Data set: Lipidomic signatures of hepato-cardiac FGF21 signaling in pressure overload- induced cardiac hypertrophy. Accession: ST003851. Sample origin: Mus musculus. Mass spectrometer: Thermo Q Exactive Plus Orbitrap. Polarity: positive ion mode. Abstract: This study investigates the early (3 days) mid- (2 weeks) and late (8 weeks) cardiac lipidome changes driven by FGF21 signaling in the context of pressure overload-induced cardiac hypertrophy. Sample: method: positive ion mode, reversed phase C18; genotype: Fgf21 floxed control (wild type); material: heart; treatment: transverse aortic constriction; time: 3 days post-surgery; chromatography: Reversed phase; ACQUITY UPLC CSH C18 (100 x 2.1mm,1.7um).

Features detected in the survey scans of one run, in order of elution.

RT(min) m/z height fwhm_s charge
10.44 806.5696 6.8e6 13 1
10.55 746.6070 6.9e6 32 1
10.55 824.6167 2.7e6 17 1
10.61 658.5417 2.4e6 9 1
10.82 778.5747 4.5e6 12 1
10.86 684.5572 1.7e6 13 1
10.92 816.5512 1.7e6 12 1
10.93 794.5685 1.6e7 12 1
10.98 702.5443 3.0e6 15 1
10.99 770.5705 3.0e6 12 1
11.07 800.6164 1.9e6 21 1
11.10 774.5409 1.7e6 11 1
11.14 752.5599 1.5e7 13 1
11.23 838.6316 7.1e6 15 1
11.24 782.5689 1.8e6 13 1
11.27 684.2040 8.0e6 9 1
11.27 778.5737 7.3e6 14 1
11.27 862.6314 6.8e6 14 1
11.28 759.6330 5.5e7 12 1
11.28 781.6186 4.1e6 16 1
11.28 785.6523 1.6e6 14 1
11.40 772.6212 1.7e6 25 1
11.49 784.5830 1.6e6 14 1
11.50 762.5987 2.2e7 20 -
11.53 763.6042 9.9e6 22 1
11.69 728.5599 6.0e6 15 1
11.72 811.6671 6.7e6 13 1
11.79 846.6688 2.1e6 22 1
11.80 788.6109 1.0e8 21 1
11.80 785.6558 1.2e7 14 1
11.88 810.5971 4.7e6 30 1
11.93 796.5834 2.1e6 13 1
11.95 566.5506 2.5e6 10 1
12.01 820.5846 1.6e6 13 1
12.31 814.6319 4.8e6 26 1
12.45 636.5573 1.8e6 11 1
12.49 592.5673 4.1e6 11 1
12.49 574.5564 2.2e6 11 1
12.63 746.5707 5.3e6 16 1
13.05 773.6532 1.9e7 13 1
13.05 795.6352 1.8e6 12 1
13.17 802.6328 3.9e6 13 1
13.17 830.6054 3.8e6 8 1
13.17 848.6523 2.4e6 8 1
13.17 874.6681 1.9e6 11 1
13.20 804.5881 3.5e7 7 1
13.20 799.6692 1.6e7 8 1
13.20 780.5908 3.4e6 7 1
13.20 652.6719 2.1e6 13 1
13.20 834.6003 2.0e6 23 1
13.20 826.5715 1.6e6 8 1
13.25 748.6224 5.0e6 13 1
13.28 686.5726 5.7e6 6 1
13.31 704.5597 2.6e6 5 1
13.33 807.6092 1.6e6 10 1
13.34 730.5754 5.5e6 6 1
13.34 606.5826 4.8e6 4 1
13.34 774.6378 3.9e6 11 1
13.34 588.5718 2.5e6 4 -
13.38 780.5908 9.0e6 6 1
13.38 824.6518 1.6e6 7 1
13.41 813.6808 1.1e8 9 1
13.41 758.2223 1.1e7 6 1
13.41 890.6624 2.0e6 7 1
13.44 787.6627 2.4e8 8 1
13.44 184.0731 2.8e6 6 -
13.46 809.6500 3.6e6 8 1
13.49 816.6464 2.2e7 8 1
13.49 662.5723 1.3e7 5 1
13.49 790.6317 6.6e6 8 1
13.49 800.6517 1.7e6 8 1
13.52 756.5908 4.2e6 7 1
13.52 638.5722 4.0e6 7 1
13.52 782.6073 1.8e6 7 -
13.57 594.5821 2.6e7 5 1
13.57 576.5714 1.5e7 5 1
13.57 652.6354 2.5e6 5 -
13.60 748.5860 1.6e6 6 1
13.63 774.6013 4.2e6 6 1
13.64 646.6139 4.3e6 7 1
13.64 784.6668 3.0e6 7 -
13.64 628.6027 2.0e6 5 1
13.68 620.5981 3.4e7 6 1
13.68 602.5875 1.7e7 6 1
13.68 707.7030 4.7e6 6 1
13.68 721.7184 3.7e6 6 -
13.68 642.5797 3.3e6 6 -
13.68 678.6510 3.2e6 6 -
13.68 664.6351 1.6e6 6 1
13.77 801.6796 6.0e7 6 1
13.77 823.6657 3.9e6 8 1
13.89 608.5988 1.0e7 5 1
13.89 590.5880 5.6e6 5 1
13.93 832.2411 2.5e6 4 1
13.96 647.4594 3.8e7 5 1
13.96 634.6145 1.0e7 5 1
13.96 750.5594 9.2e6 57 1
13.96 764.5747 5.6e6 57 1
13.96 616.6036 5.4e6 5 1
13.96 663.4542 2.3e6 58 -
13.96 721.7186 1.7e6 4 1
14.06 815.6949 6.2e7 6 1
14.06 744.5936 7.4e6 6 1
14.06 727.5669 4.5e6 6 1
14.06 837.6814 4.3e6 9 1
14.06 772.6241 2.1e6 6 -
14.06 786.6398 1.9e6 6 -
14.13 648.6297 1.1e7 6 1
14.13 630.6186 5.3e6 6 1
14.13 735.7342 1.5e6 9 1
14.16 622.6138 4.5e7 5 1
14.16 604.6034 2.5e7 4 1
14.16 709.7188 7.1e6 4 1
14.18 723.7341 5.4e6 5 1
14.18 644.5954 4.9e6 5 1
14.18 680.6669 4.0e6 5 1
14.18 681.6869 2.1e6 5 1
14.18 666.6511 1.7e6 5 1
14.18 812.6981 1.7e6 6 1
14.24 648.6302 1.1e7 4 1
14.24 630.6194 5.3e6 4 1
14.24 670.6121 1.9e6 4 1
14.24 735.7347 1.6e6 4 1
14.32 829.7164 1.7e6 7 1
14.34 824.6560 2.6e6 6 1
14.42 636.6294 1.8e7 5 1
14.42 618.6188 9.8e6 5 1
14.42 723.7340 4.3e6 5 1
14.42 658.6107 4.1e6 5 1
14.42 737.7494 2.4e6 5 1
14.43 814.6648 1.1e8 5 1
14.43 197.0806 5.2e6 4 -
14.43 819.6251 4.4e6 4 1
14.47 795.6296 1.7e6 6 1
14.66 650.6441 3.8e7 5 1
14.66 632.6346 1.9e7 5 1
14.66 737.7496 7.5e6 5 1
14.66 751.7648 3.6e6 4 1
14.66 708.6976 2.7e6 4 1
14.66 695.5033 1.8e6 7 1
14.66 709.7181 1.7e6 4 -
14.69 649.5097 4.9e6 6 1
14.69 699.5954 2.4e6 7 1
14.69 786.7005 1.8e6 7 1
14.76 872.7110 2.2e6 7 1
14.80 812.6483 6.3e8 6 1
14.80 795.6281 3.3e8 6 1
14.80 197.0805 6.1e7 6 1
14.80 854.7005 3.2e7 7 1
14.80 840.6846 2.4e7 7 1
14.80 467.3148 9.7e6 6 -
14.80 855.6854 9.1e6 6 1
14.80 645.4876 8.6e6 6 1
14.80 713.5500 8.4e6 6 -
14.80 535.3776 8.2e6 6 -
14.80 854.6832 8.0e6 7 -
14.80 399.2521 7.8e6 6 -
14.80 882.7323 7.4e6 7 1
14.80 603.4400 7.4e6 6 -
14.80 896.7478 6.4e6 7 1
14.80 577.4244 6.4e6 6 -
14.80 840.6677 6.3e6 6 1
14.80 441.2991 6.0e6 6 -
14.80 839.6650 5.5e6 7 -
14.80 509.3618 5.0e6 6 -
14.80 853.6807 4.7e6 7 -
14.80 331.1895 4.4e6 6 -
14.80 237.1116 4.4e6 6 -
14.80 868.7166 4.3e6 7 1
14.80 671.5028 4.2e6 6 1
14.80 1464.9877 2.5e6 10 1
14.80 597.4879 2.0e6 10 1
14.80 826.6688 1.7e6 7 1
14.80 163.1478 1.6e6 6 -
14.86 647.5036 6.4e7 8 1
14.86 1497.9774 1.1e7 8 1
14.90 673.5185 1.6e6 8 1
14.93 623.5032 4.6e6 10 1
14.93 1491.0028 4.2e6 10 1
14.97 573.4876 4.7e6 8 1
14.97 1440.9889 4.6e6 8 1
14.97 1423.9622 3.0e6 6 1
15.00 599.5031 1.9e8 10 1
15.00 1467.0040 9.3e7 8 1
15.00 1449.9778 5.6e7 8 1
15.00 1042.7840 6.5e6 12 1
15.00 1471.9570 2.4e6 10 1
15.00 617.5122 1.7e6 10 1
15.03 917.7410 2.1e6 8 -
15.03 1496.0333 1.9e6 10 1
15.03 337.2726 1.6e6 13 1
15.07 647.5031 3.8e7 9 1
15.07 882.7322 2.4e7 9 -
15.07 625.5186 1.5e7 9 1
15.07 1493.0178 1.1e7 9 1
15.07 942.7527 1.1e7 9 1
15.07 1475.9913 7.8e6 9 1
15.07 966.7531 5.7e6 13 1
15.07 649.5187 3.8e6 15 1
15.07 984.8008 1.6e6 17 -
